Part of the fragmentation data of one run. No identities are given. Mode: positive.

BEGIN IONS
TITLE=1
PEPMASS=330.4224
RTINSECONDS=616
122.0832 45
128.9587 43
133.1155 23
145.0215 24
186.9595 37
214.9589 28
231.1522 26
233.0220 21
241.0250 34
248.0532 32
254.0530 38
256.2258 58
265.1270 88
266.0965 22
281.0092 88
282.2399 62
283.1465 22
284.1228 37
292.2397 54
293.1469 30
294.2739 343
295.2757 82
300.1575 62
301.2221 24
308.1384 27
310.1731 70
311.1617 105
312.2581 999
313.0729 27
313.2899 31
328.1702 44
END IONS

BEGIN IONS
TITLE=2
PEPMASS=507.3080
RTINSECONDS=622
255.0657 28
256.0824 32
273.0710 29
349.1697 33
350.1363 25
359.0187 25
395.0551 32
435.0560 27
448.1745 21
463.1470 999
464.1471 287
465.1770 37
471.0872 28
487.3206 21
488.3039 31
489.1533 817
490.1573 238
491.1218 65
END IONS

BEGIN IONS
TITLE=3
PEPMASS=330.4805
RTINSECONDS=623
203.1392 40
213.1469 48
229.0683 65
231.1465 63
256.2467 88
265.2035 110
277.2717 49
282.2533 89
283.1780 44
284.0226 94
291.0218 49
294.2494 515
295.0681 172
295.3127 93
300.3677 42
306.8893 169
308.9927 49
310.1165 112
311.1837 198
312.2437 999
313.2537 41
END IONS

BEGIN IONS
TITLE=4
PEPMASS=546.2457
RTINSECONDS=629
198.1311 168
199.0835 42
272.1351 162
275.0273 49
290.1572 999
291.1624 111
300.2421 44
413.3175 64
427.0026 48
429.0325 171
430.1732 52
456.0717 43
459.0518 129
460.0800 99
470.0603 155
471.0499 550
472.0547 199
473.0517 75
487.0611 301
488.0757 80
495.2112 71
501.0511 49
502.0789 509
503.0636 280
504.0377 47
509.2620 43
510.4614 111
511.2395 61
512.9698 82
513.3061 54
527.0487 84
528.4064 305
529.0691 213
529.3757 82
530.0806 46
530.5375 44
END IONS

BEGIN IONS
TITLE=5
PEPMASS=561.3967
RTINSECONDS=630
176.9474 139
200.9899 114
243.1507 109
245.1102 129
261.1650 240
285.0366 111
289.1911 126
299.1417 109
327.1823 159
329.2386 355
341.1413 110
343.2290 116
345.1631 271
361.1003 166
371.1870 131
393.1346 135
395.1833 124
411.1622 474
412.2287 193
427.3161 239
429.2104 999
430.2362 351
461.2111 199
479.1845 130
493.2348 132
497.2829 135
511.2305 177
512.2457 141
518.0573 137
525.3473 163
527.2578 372
529.2296 391
539.2822 120
542.2788 132
543.2255 226
544.0864 136
END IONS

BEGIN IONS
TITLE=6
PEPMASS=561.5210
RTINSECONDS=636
257.1015 254
261.1436 289
273.1161 194
275.0972 345
293.1241 250
315.0780 217
327.1516 283
329.1589 777
330.2645 188
336.9365 188
341.1768 200
343.2885 297
355.1667 243
357.1973 313
395.1917 283
396.9420 295
411.2682 556
427.2412 355
429.2104 999
442.9911 217
445.1385 244
451.2989 343
461.2352 281
493.2118 310
497.2259 576
509.2890 403
511.2972 285
518.0698 198
527.2791 368
528.2997 198
529.2972 599
530.2714 231
540.2714 212
542.0413 238
542.9025 232
543.3992 252
END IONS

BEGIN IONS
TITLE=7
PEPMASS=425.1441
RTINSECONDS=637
137.0927 71
181.1320 70
213.0893 79
225.0970 71
239.1338 68
241.0587 192
243.0760 155
253.1633 89
265.1266 93
267.1375 78
279.1597 131
281.0768 106
283.1618 131
285.1689 93
307.1502 66
319.1780 90
323.1276 91
335.1472 77
337.1293 76
343.1437 70
351.1652 70
353.1973 119
355.2167 106
363.2162 94
377.2861 116
379.2433 74
380.2660 90
387.3310 166
389.2679 128
390.2432 80
396.2428 92
405.2273 375
406.2834 999
407.2610 822
408.3018 128
423.1886 71
END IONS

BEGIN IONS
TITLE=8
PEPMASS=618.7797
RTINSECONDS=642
207.0705 25
221.0709 26
234.9829 28
239.0438 21
265.0079 22
271.0844 30
275.0703 27
282.2370 69
285.1591 74
300.2095 70
301.1159 42
303.1504 161
304.1223 27
309.2222 28
319.0997 85
320.0583 69
437.3453 23
499.3573 999
500.3113 247
539.2845 105
600.3129 54
END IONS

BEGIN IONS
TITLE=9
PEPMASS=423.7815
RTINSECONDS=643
123.0838 73
171.0315 88
173.0604 166
185.1128 112
187.1023 89
197.0723 139
209.1140 82
225.0837 552
226.0525 83
227.1672 82
237.1413 130
241.0476 76
243.1676 176
244.1150 375
245.2058 119
255.1180 326
256.0764 74
265.1673 663
266.1332 177
267.1335 137
280.1284 75
281.1140 75
283.1155 999
284.1006 137
285.2017 121
319.1660 142
337.1566 107
353.1711 161
377.2358 118
379.1967 97
387.1758 98
389.2028 101
395.1939 103
405.2462 295
406.2538 562
407.2755 470
END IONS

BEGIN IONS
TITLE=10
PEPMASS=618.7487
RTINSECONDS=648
175.0873 80
191.0180 150
197.0563 50
199.0812 50
204.9020 68
207.0612 139
211.1724 62
213.0184 51
217.2249 56
235.0170 317
243.0463 47
245.9786 78
264.2170 49
270.9338 54
275.1151 86
282.2771 309
283.2433 53
285.0931 132
300.1863 334
301.0795 183
303.0812 999
304.1046 190
317.0847 52
319.1096 436
320.1346 247
385.3342 57
408.3031 52
427.3343 62
499.2941 276
500.3012 149
570.3968 101
570.7471 53
586.3844 55
599.2972 61
600.3010 176
600.4882 53
END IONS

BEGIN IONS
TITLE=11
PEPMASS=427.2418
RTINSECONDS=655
123.1288 97
179.1758 37
190.9925 51
205.0812 48
223.1024 42
227.1027 40
239.1685 72
241.0466 35
245.1835 37
251.1289 38
261.0745 112
263.1373 51
267.1419 96
269.1208 80
271.1024 80
272.0936 35
283.1770 156
284.2197 52
285.1703 165
287.1566 245
293.1277 56
295.0966 51
307.1726 66
321.1288 63
325.1515 94
339.1451 169
357.2024 95
368.2883 105
369.2444 944
370.1888 182
389.2443 43
391.2924 73
407.2458 156
408.3406 128
409.2694 999
410.2850 336
END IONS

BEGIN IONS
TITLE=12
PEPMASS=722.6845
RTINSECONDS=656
324.2195 52
335.1839 57
371.1257 51
376.3297 48
385.3031 88
407.2358 48
425.2717 999
426.2566 287
539.3240 60
568.2594 75
572.3069 51
586.2587 141
587.2789 54
604.2197 69
605.2632 59
621.2863 60
622.3099 56
650.3221 132
654.3596 79
655.3790 72
666.4381 66
667.4016 112
668.2927 161
672.3428 69
673.3782 59
674.3450 131
684.3475 62
686.3220 139
687.3308 76
689.1117 68
702.3093 123
702.5847 54
703.3238 251
704.3231 368
705.0790 112
705.3337 164
END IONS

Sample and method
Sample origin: Fungi
MS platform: amaZon X
Study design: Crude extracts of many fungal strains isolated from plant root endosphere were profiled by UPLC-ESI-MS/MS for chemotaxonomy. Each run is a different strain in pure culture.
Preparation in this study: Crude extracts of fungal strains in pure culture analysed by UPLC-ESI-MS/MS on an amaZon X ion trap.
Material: crude extract of pure fungal culture
Setting: root endosphere isolate
Method: UPLC-ESI-MS/MS, amaZon X
Study: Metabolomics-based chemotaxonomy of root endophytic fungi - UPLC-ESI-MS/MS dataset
